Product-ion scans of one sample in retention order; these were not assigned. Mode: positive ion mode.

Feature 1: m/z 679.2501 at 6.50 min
MZ = 233.173 337.103 338.110 365.136 366.140 367.145 663.459 677.490
relative abundance = 4 36 15 100 24 6 4 6

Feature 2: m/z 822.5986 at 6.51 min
MZ = 99.076 101.092 108.081 115.072 115.109 117.088 137.105 157.121 166.126 173.153 175.132 195.148 204.153 233.175 251.185 262.194 291.217 291.717 349.260 349.758 425.313 541.400
relative abundance = 24 26 45 39 25 81 20 29 24 24 97 19 34 100 11 72 57 11 16 12 13 12

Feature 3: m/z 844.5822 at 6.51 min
MZ = 81.031 99.076 117.087 186.123 233.172 273.183 307.263 313.207 389.249 505.338 621.423 680.461 737.500 795.549 841.110 841.580 841.662 841.905 842.106 842.249 842.610 844.584
relative abundance = 2 2 4 2 2 2 2 2 4 2 2 2 3 3 3 5 4 3 9 5 9 100

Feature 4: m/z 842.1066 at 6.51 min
MZ = 79.057 99.079 108.081 117.088 157.104 173.151 175.135 177.117 186.120 206.138 215.144 233.173 244.163 273.188 389.246 402.345 447.297 503.333 563.371 833.588 838.659 839.645
relative abundance = 36 43 58 88 41 54 100 64 90 78 65 50 46 55 68 40 40 36 38 38 44 91

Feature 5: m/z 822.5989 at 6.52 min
MZ = 87.039 99.075 101.091 108.082 115.074 115.109 117.087 137.104 157.121 166.126 173.151 175.131 195.149 204.154 215.160 233.174 262.196 291.219 291.718 349.257 483.354 541.401
relative abundance = 24 16 24 41 36 21 91 30 35 32 27 100 16 54 15 99 37 58 15 22 13 16

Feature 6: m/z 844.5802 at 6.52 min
MZ = 157.098 159.135 173.152 175.128 214.148 233.179 244.168 389.265 447.297 476.329 621.416 679.464 737.495 795.533 841.593 841.651 841.904 842.101 842.238 842.460 842.607 844.583
relative abundance = 2 2 2 2 2 2 2 2 2 1 1 3 2 2 3 2 4 10 3 2 11 100

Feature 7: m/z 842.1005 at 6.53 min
MZ = 81.026 115.076 117.088 157.121 175.135 215.150 233.174 235.159 273.695 291.217 389.258 447.291 505.332 563.373 621.429 679.455 737.480 795.570 837.675 839.608 839.643 842.100
relative abundance = 25 30 32 37 60 24 55 28 28 29 26 35 36 34 34 29 30 33 25 37 66 100

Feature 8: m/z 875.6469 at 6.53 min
MZ = 156.991 166.124 217.104 227.202 241.220 267.175 269.245 309.228 309.288 323.289 524.340 791.073 845.088 868.502 871.639 872.396 872.602 872.697 873.594 873.646 874.037 875.643
relative abundance = 3 4 17 3 4 3 4 4 3 4 3 4 5 3 4 3 5 6 9 4 4 100

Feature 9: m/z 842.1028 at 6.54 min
MZ = 117.088 137.102 157.122 173.117 175.130 186.123 215.141 224.171 233.169 244.164 273.185 291.209 302.204 389.243 447.300 487.334 505.353 679.454 737.497 834.085 839.636 842.106
relative abundance = 21 18 20 18 41 44 21 17 17 18 34 17 19 17 38 18 19 32 25 25 34 100

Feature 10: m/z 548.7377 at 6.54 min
MZ = 83.081 87.040 99.075 108.085 115.073 117.088 137.107 157.120 166.126 175.130 194.020 224.171 233.074 233.172 264.270 291.224 311.247 361.169 367.271 542.391 545.420 546.481
relative abundance = 15 34 25 38 32 43 12 17 44 100 12 17 12 36 16 18 12 12 17 21 12 14

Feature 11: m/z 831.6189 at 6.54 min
MZ = 115.073 117.088 157.123 175.130 186.123 214.156 215.144 233.175 243.158 244.166 273.185 302.210 331.224 389.254 447.296 505.338 563.377 621.416 679.461 737.501 829.554 830.057
relative abundance = 36 62 36 54 69 30 54 49 30 51 64 31 33 44 49 52 50 37 42 44 69 100

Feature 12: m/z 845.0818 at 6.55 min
MZ = 101.091 117.087 186.123 215.147 244.165 291.214 389.252 390.249 447.291 505.338 563.373 622.421 679.457 737.506 795.538 841.109 841.615 841.928 842.100 842.614 843.114 845.082
relative abundance = 1 1 2 1 2 1 2 1 2 2 1 1 2 2 1 1 3 2 4 5 4 100

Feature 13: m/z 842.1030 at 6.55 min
MZ = 99.075 117.088 175.131 186.123 233.176 235.157 244.166 273.181 331.210 389.256 407.300 505.335 563.375 621.417 679.456 737.488 838.053 838.650 839.650 840.125 840.603 842.111
relative abundance = 23 49 23 21 30 14 23 17 21 39 15 24 20 17 14 23 16 16 43 15 16 100

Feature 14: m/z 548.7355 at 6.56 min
MZ = 83.079 99.077 101.093 108.063 108.083 115.074 117.069 117.087 133.098 137.104 157.120 159.127 167.130 173.112 175.131 233.176 291.215 309.235 338.104 425.315 494.033 541.382
relative abundance = 10 26 18 13 42 15 12 45 15 23 29 14 11 23 100 40 14 10 15 13 11 11

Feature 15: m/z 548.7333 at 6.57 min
MZ = 87.036 99.071 101.090 108.082 115.072 115.105 117.086 137.104 165.129 166.126 175.129 176.144 204.153 233.173 292.219 367.276 368.276 534.495 544.415 545.393 546.007 546.416
relative abundance = 18 21 16 69 45 12 56 69 10 34 100 13 16 48 17 17 17 11 13 18 13 11

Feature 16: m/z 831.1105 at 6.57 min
MZ = 99.076 101.093 117.088 157.101 175.131 186.122 215.145 233.174 244.167 264.180 273.187 302.211 331.226 360.251 389.254 447.298 505.333 563.380 621.421 679.459 737.502 829.558
relative abundance = 26 27 57 39 62 65 72 27 63 22 60 32 33 25 35 52 36 43 67 47 44 100

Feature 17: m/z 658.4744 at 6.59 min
MZ = 81.026 101.093 108.076 115.073 115.108 117.086 137.108 173.153 185.132 214.155 231.198 233.179 243.176 272.197 301.723 307.273 411.358 487.326 551.323 601.434 607.387 655.520
relative abundance = 12 20 24 18 56 27 13 76 100 76 32 22 19 19 24 14 15 26 35 14 14 34

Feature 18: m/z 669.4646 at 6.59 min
MZ = 117.088 133.082 173.183 177.108 206.138 214.152 227.195 243.173 243.229 255.227 301.215 327.080 328.955 366.138 438.287 505.332 666.531 667.014 667.455 667.546 667.595 669.464
relative abundance = 4 3 3 3 4 4 3 3 3 6 3 3 3 3 2 2 5 3 7 18 4 100

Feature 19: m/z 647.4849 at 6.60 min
MZ = 77.055 115.108 117.088 173.152 175.109 175.131 231.198 233.182 262.191 269.244 273.207 291.216 337.105 338.109 349.268 447.247 585.417 622.816 627.367 627.410 645.461 645.496
relative abundance = 5 28 46 12 6 11 6 5 4 4 5 6 100 11 7 4 7 4 4 4 13 9

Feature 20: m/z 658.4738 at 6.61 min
MZ = 81.026 101.094 115.109 117.086 173.151 175.132 185.131 186.137 214.155 230.145 231.198 233.177 234.186 243.175 255.231 256.239 267.226 272.195 291.211 301.723 383.151 429.285
relative abundance = 32 15 83 31 100 22 43 15 56 12 31 21 13 51 24 15 12 13 14 20 13 14

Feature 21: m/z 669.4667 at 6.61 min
MZ = 81.030 108.084 115.109 117.089 157.120 161.119 173.151 185.129 186.124 191.171 227.199 235.159 339.230 378.268 505.327 604.187 665.537 666.541 666.984 667.474 667.558 669.467
relative abundance = 3 5 3 3 3 4 10 3 3 3 5 3 3 3 4 3 3 5 10 22 13 100

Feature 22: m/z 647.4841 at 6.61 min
MZ = 101.093 115.109 117.088 133.085 149.094 173.151 175.133 217.095 233.176 283.268 337.105 338.106
relative abundance = 4 12 27 6 4 19 15 5 13 4 100 11

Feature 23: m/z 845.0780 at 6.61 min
MZ = 117.089 175.128 215.148 233.169 244.161 273.185 302.206 319.204 360.252 389.241 447.291 505.335 563.374 621.409 679.452 841.120 841.573 841.640 842.102 842.604 843.108 845.083
relative abundance = 3 2 1 2 1 3 2 1 2 2 2 2 2 2 2 2 3 5 7 7 3 100

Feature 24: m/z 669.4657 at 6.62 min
MZ = 99.078 115.108 117.087 173.151 227.200 233.168 234.830 243.178 273.199 365.136 367.271 380.239 407.373 424.366 483.351 640.430 666.458 666.536 666.988 667.472 667.549 669.465
relative abundance = 2 7 4 5 11 4 3 6 3 4 3 2 2 2 2 2 3 4 7 15 11 100

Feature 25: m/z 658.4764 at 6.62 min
MZ = 81.027 99.077 115.108 117.088 165.119 173.152 185.133 214.154 217.105 231.195 232.200 243.179 255.232 330.237 369.266 429.288 495.267 551.329 619.431 655.518 656.515 656.610
relative abundance = 15 12 100 33 12 69 38 82 13 48 17 40 13 13 21 14 13 12 16 38 20 15

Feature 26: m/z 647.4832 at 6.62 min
MZ = 87.037 101.093 115.110 117.089 165.164 173.151 175.131 176.139 177.101 215.151 227.224 233.173 255.230 255.255 261.202 283.265 291.213 337.104 338.109 349.261 375.216 645.489
relative abundance = 4 8 15 50 6 25 29 5 6 5 4 15 14 6 6 5 9 100 20 8 5 5

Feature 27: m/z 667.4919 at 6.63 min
MZ = 115.073 117.089 166.125 173.150 175.130 176.143 227.199 255.229 301.210 325.200 337.101 365.137 552.330 553.352 607.388 608.384 609.390 657.474 663.484 664.456 664.986 665.463
relative abundance = 46 21 19 41 20 25 21 41 40 25 32 23 44 26 27 46 31 20 21 100 49 45

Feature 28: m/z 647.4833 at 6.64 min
MZ = 85.098 89.054 115.108 116.112 117.087 173.112 173.153 175.130 233.172 255.231 283.265 337.105 338.106
relative abundance = 4 4 24 8 20 4 24 15 13 8 4 100 12

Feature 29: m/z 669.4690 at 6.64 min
MZ = 81.058 83.083 173.152 185.133 214.157 227.196 231.152 234.179 247.103 275.178 309.273 311.298 325.195 365.142 564.230 643.582 650.591 666.530 667.330 667.478 667.558 669.467
relative abundance = 6 4 4 10 7 10 5 5 3 4 4 4 4 7 4 4 4 4 4 37 18 100

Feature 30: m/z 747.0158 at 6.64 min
MZ = 81.025 87.042 115.069 117.086 137.102 157.116 175.141 195.151 224.171 231.151 283.263 284.267 291.205 337.237 505.333 743.564 744.039 744.558 744.834 745.181 745.509 747.007
relative abundance = 28 18 22 46 24 16 15 17 30 16 61 28 21 18 15 43 29 39 59 50 33 100

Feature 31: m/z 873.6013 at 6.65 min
MZ = 83.081 117.091 173.116 204.152 217.100 269.244 308.222 309.302 372.253 563.357 787.090 869.620 870.070 870.106 870.399 870.595 871.119 871.239 871.560 871.602 871.646 873.596
relative abundance = 5 5 10 13 7 5 5 5 7 6 8 6 5 5 6 7 15 6 13 16 11 100

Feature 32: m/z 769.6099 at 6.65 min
MZ = 87.042 117.087 133.088 169.194 173.122 175.133 224.174 253.216 269.244 273.182 281.245 308.286 337.115 355.270 423.356 435.279 444.842 689.477 765.588 766.590 767.605 769.616
relative abundance = 3 6 3 3 7 3 4 5 4 3 7 3 3 4 4 3 3 5 4 15 68 100

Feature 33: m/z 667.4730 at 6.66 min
MZ = 85.096 115.107 127.072 166.125 214.150 221.132 227.198 325.193 365.137 366.140 369.277 496.264 552.339 608.379 609.394 664.448 664.481 664.602 665.452 665.502 665.539 667.467
relative abundance = 12 24 12 12 12 17 22 16 16 12 13 15 25 12 13 31 24 13 34 37 26 100

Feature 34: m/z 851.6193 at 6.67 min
MZ = 87.039 99.076 101.092 108.081 115.072 117.088 137.105 157.118 159.136 166.125 175.134 195.145 233.173 262.194 291.218 291.721 367.283 416.813 657.488 847.650 848.574 849.099
relative abundance = 35 27 35 19 23 100 18 29 16 33 52 27 100 46 42 15 19 19 16 15 17 19

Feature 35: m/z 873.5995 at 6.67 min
MZ = 99.077 118.091 157.100 186.120 217.100 245.159 321.219 360.258 380.253 445.257 447.305 621.418 692.500 869.655 869.969 870.126 870.611 870.670 871.127 871.612 872.097 873.599
relative abundance = 6 3 4 3 3 3 3 3 3 4 3 4 3 4 3 4 5 3 8 8 5 100

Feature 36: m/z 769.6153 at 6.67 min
MZ = 81.059 117.090 149.083 191.023 210.992 212.984 213.004 251.136 263.182 269.246 271.088 273.204 290.221 307.267 337.104 402.265 425.219 491.317 765.590 766.556 767.603 769.616
relative abundance = 3 9 3 3 3 3 3 3 3 3 3 3 3 6 3 3 4 4 4 6 49 100

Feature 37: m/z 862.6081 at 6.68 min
MZ = 101.093 115.073 117.089 159.137 175.132 185.115 186.123 214.136 215.144 233.171 244.165 273.187 331.232 360.249 447.297 505.337 619.402 737.509 738.502 858.572 859.080 859.582
relative abundance = 68 46 100 50 89 54 46 39 69 54 68 87 53 44 58 49 49 46 46 84 90 82

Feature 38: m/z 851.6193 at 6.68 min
MZ = 87.042 99.076 108.083 115.071 117.087 137.102 145.101 157.121 159.131 166.123 175.135 204.151 224.167 233.175 262.196 291.216 291.720 320.238 367.267 407.301 409.277 847.631
relative abundance = 22 38 67 78 100 51 21 32 26 22 80 50 22 91 38 45 32 25 21 25 23 27

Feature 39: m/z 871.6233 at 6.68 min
MZ = 115.071 117.089 157.118 175.131 177.115 244.162 244.184 273.184 365.137 389.252 506.332 525.344 563.371 621.441 679.467 679.511 853.590 863.125 869.539 869.653 870.117 871.627
relative abundance = 37 30 34 28 30 24 24 24 27 31 22 25 31 27 30 30 28 41 27 86 100 84

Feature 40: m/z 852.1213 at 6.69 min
MZ = 99.076 101.092 108.083 115.073 117.087 137.103 157.122 159.140 166.127 175.132 195.146 204.153 224.169 233.173 251.187 262.194 291.217 291.718 300.222 320.240 349.256 355.076
relative abundance = 15 18 37 31 57 25 23 10 37 79 27 45 15 100 9 39 64 9 10 22 29 9

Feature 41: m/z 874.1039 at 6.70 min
MZ = 99.077 117.086 157.120 215.158 233.170 309.280 447.277 619.403 679.474 735.489 854.603 870.624 870.680 870.720 871.125 871.620 872.119 872.596 874.104
relative abundance = 2 2 2 2 2 2 2 2 2 2 2 2 2 2 5 8 6 38 100

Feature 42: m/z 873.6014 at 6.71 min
MZ = 117.089 157.106 157.119 175.127 233.173 273.200 302.217 389.260 505.329 679.457 680.436 737.507 796.556 855.592 869.658 870.126 870.620 870.667 871.125 871.626 871.704 873.602
relative abundance = 2 2 2 2 2 1 1 1 1 1 1 1 1 1 1 2 1 2 10 11 1 100

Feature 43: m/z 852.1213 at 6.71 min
MZ = 87.041 99.076 101.092 108.082 115.072 117.088 137.105 157.120 159.135 166.125 175.132 195.147 204.155 215.166 233.174 262.195 291.217 291.718 349.260 367.269 407.303 425.314
relative abundance = 16 31 26 43 32 98 57 35 15 42 80 21 64 15 100 65 54 20 30 24 13 19

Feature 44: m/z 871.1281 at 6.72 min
MZ = 99.075 175.133 186.122 244.165 267.234 273.203 302.210 389.265 447.293 505.333 506.333 563.394 621.410 677.455 679.459 680.454 737.506 853.581 862.616 863.627 869.593 871.126
relative abundance = 18 12 35 26 13 13 22 13 15 12 16 17 16 12 33 20 27 14 13 14 21 100

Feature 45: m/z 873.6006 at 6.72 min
MZ = 99.077 117.088 157.120 175.123 215.148 233.172 302.212 389.260 447.297 563.367 621.418 679.449 680.477 738.502 795.547 862.625 863.124 870.128 870.635 871.128 871.623 873.602
relative abundance = 1 1 1 1 2 1 1 1 1 2 2 1 1 1 1 1 1 2 1 9 12 100

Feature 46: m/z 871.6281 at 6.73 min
MZ = 117.087 157.122 175.134 186.121 215.145 233.173 244.166 302.214 389.261 447.297 505.336 564.375 619.403 621.427 679.463 680.473 737.496 853.577 868.655 869.655 870.121 871.625
relative abundance = 23 12 13 32 13 19 21 15 15 20 23 13 15 22 22 13 37 26 16 20 18 100

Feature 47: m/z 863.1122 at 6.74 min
MZ = 99.076 101.092 117.088 157.121 175.131 186.123 215.144 233.175 244.165 273.187 302.204 331.231 360.250 389.255 447.296 505.338 563.379 621.420 737.503 795.544 859.081 859.585
relative abundance = 39 48 66 38 69 83 94 34 96 100 84 44 38 34 50 42 48 47 40 38 36 48

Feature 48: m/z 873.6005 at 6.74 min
MZ = 99.077 159.130 215.148 233.179 244.168 273.186 302.209 331.227 332.217 389.257 447.298 505.333 563.378 621.417 679.455 737.507 795.541 870.117 870.624 871.125 871.633 873.601
relative abundance = 3 1 2 1 3 2 2 1 1 2 2 1 3 4 2 2 1 1 1 10 9 100

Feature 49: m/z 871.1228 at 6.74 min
MZ = 117.088 157.101 186.127 215.156 244.165 273.182 360.251 389.269 447.296 503.306 505.339 506.339 563.377 564.379 621.407 679.455 795.556 853.584 863.608 867.600 868.648 871.129
relative abundance = 11 14 20 13 11 17 12 23 17 17 12 23 21 12 22 21 14 12 11 12 32 100

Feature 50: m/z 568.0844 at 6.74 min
MZ = 81.063 87.040 99.077 101.094 108.083 115.070 117.088 137.106 155.105 157.120 166.125 175.134 195.147 233.172 281.297 283.289 309.240 310.316 411.363 565.564 565.657 566.568
relative abundance = 14 47 23 14 70 40 98 54 11 41 29 100 37 44 14 12 12 23 58 40 13 14

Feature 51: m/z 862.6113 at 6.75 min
MZ = 99.076 101.092 115.072 117.088 157.119 175.130 186.122 215.143 233.173 244.166 273.188 302.209 331.229 389.258 447.296 505.341 563.382 621.421 679.464 737.504 858.580 859.081
relative abundance = 26 27 23 56 24 50 74 100 28 69 83 62 48 34 30 46 38 33 37 30 37 42

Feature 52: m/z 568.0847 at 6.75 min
MZ = 87.039 99.078 101.094 108.081 115.074 117.088 137.105 158.126 166.125 173.118 175.133 195.144 233.173 251.186 291.217 309.227 326.171 327.334 411.366 541.387 565.568 566.574
relative abundance = 28 25 24 84 35 100 50 17 27 13 76 16 27 15 17 13 12 12 41 13 29 16

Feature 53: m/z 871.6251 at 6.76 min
MZ = 81.026 99.074 157.099 157.118 175.135 186.125 273.183 291.215 389.251 418.289 447.287 503.325 505.339 563.371 621.423 679.455 737.509 795.553 869.144 869.647 870.067 871.625
relative abundance = 12 15 12 10 16 22 12 15 11 11 15 12 17 14 27 12 18 16 14 11 11 100

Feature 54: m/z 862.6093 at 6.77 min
MZ = 99.075 101.093 117.089 157.101 157.120 175.131 186.122 215.144 233.174 244.165 273.187 302.205 302.709 331.229 389.255 447.301 505.333 563.375 621.416 679.461 737.507 859.081
relative abundance = 33 40 56 45 52 61 91 77 47 100 82 73 46 45 50 49 47 43 51 55 38 59

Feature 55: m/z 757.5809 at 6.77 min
MZ = 157.118 267.171 269.248 286.859 322.198 323.254 438.285 445.233 467.810 495.829 496.324 525.354 554.874 574.442 737.489 753.582 753.632 754.558 754.617 755.594 755.635 757.582
relative abundance = 5 5 9 4 6 5 7 5 9 6 5 4 5 6 5 8 8 4 12 11 6 100

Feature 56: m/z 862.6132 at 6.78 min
MZ = 87.038 99.077 101.092 117.088 157.118 175.132 186.123 215.145 233.174 244.166 273.187 302.206 331.228 389.267 447.291 505.334 563.376 621.417 679.458 737.503 795.547 859.086
relative abundance = 26 33 46 72 44 69 93 99 72 100 88 94 68 39 44 41 54 44 51 50 24 45

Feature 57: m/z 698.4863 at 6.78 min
MZ = 177.119 186.122 215.146 233.170 247.825 267.841 272.199 281.248 283.260 323.217 331.226 337.098 342.217 351.229 383.181 466.299 507.290 621.434 687.987 695.464 695.563 698.489
relative abundance = 4 6 7 5 6 4 6 11 7 4 6 5 5 6 4 5 4 6 4 5 8 100

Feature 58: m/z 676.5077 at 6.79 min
MZ = 115.110 117.088 173.153 175.131 233.177 281.249 337.103 338.109 365.137 366.139
relative abundance = 16 26 10 18 5 6 45 8 100 22

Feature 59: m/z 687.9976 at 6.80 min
MZ = 81.024 101.093 108.085 115.072 115.105 117.086 137.105 166.127 173.153 175.132 176.134 185.134 195.804 214.156 224.170 227.202 231.198 233.175 243.175 272.194 685.434 686.450
relative abundance = 32 26 47 24 42 88 37 33 100 83 21 37 36 62 26 44 21 38 31 46 59 23

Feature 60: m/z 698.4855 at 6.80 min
MZ = 99.082 115.109 173.149 175.126 177.120 215.146 267.177 272.199 281.247 283.254 305.863 325.214 331.231 419.231 447.317 475.337 695.463 695.850 696.005 696.509 696.802 698.487
relative abundance = 4 7 4 3 4 4 7 5 4 3 4 3 3 5 4 4 7 3 8 6 5 100

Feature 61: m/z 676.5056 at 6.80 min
MZ = 115.107 117.087 127.152 173.153 175.132 190.124 231.196 233.163 243.097 281.250 291.221 292.220 337.105 338.105 365.137 365.284 366.137 576.008 608.985 673.441 673.507
relative abundance = 26 29 4 5 16 5 5 5 6 6 6 6 85 8 100 5 21 5 5 5 4

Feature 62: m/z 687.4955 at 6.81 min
MZ = 81.027 99.077 101.092 108.082 115.073 115.108 117.086 137.104 157.120 166.124 173.159 175.133 176.140 185.130 195.145 214.155 227.202 233.174 243.182 272.199 685.441 685.539
relative abundance = 25 25 32 47 19 74 100 51 21 49 28 58 20 71 21 35 29 59 20 34 53 19

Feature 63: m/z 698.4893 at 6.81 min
MZ = 117.087 166.125 210.115 214.154 248.163 253.193 253.219 269.253 283.268 311.292 359.767 365.144 409.381 409.761 438.292 448.300 505.349 695.453 695.547 695.989 696.506 698.483
relative abundance = 4 3 4 6 4 5 4 4 5 3 4 3 4 5 5 3 4 4 6 7 11 100

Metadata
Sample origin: Homo sapiens
Mass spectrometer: maXis
Material: skin
Clinical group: healthy
Title: DrugMetabolism
Tags: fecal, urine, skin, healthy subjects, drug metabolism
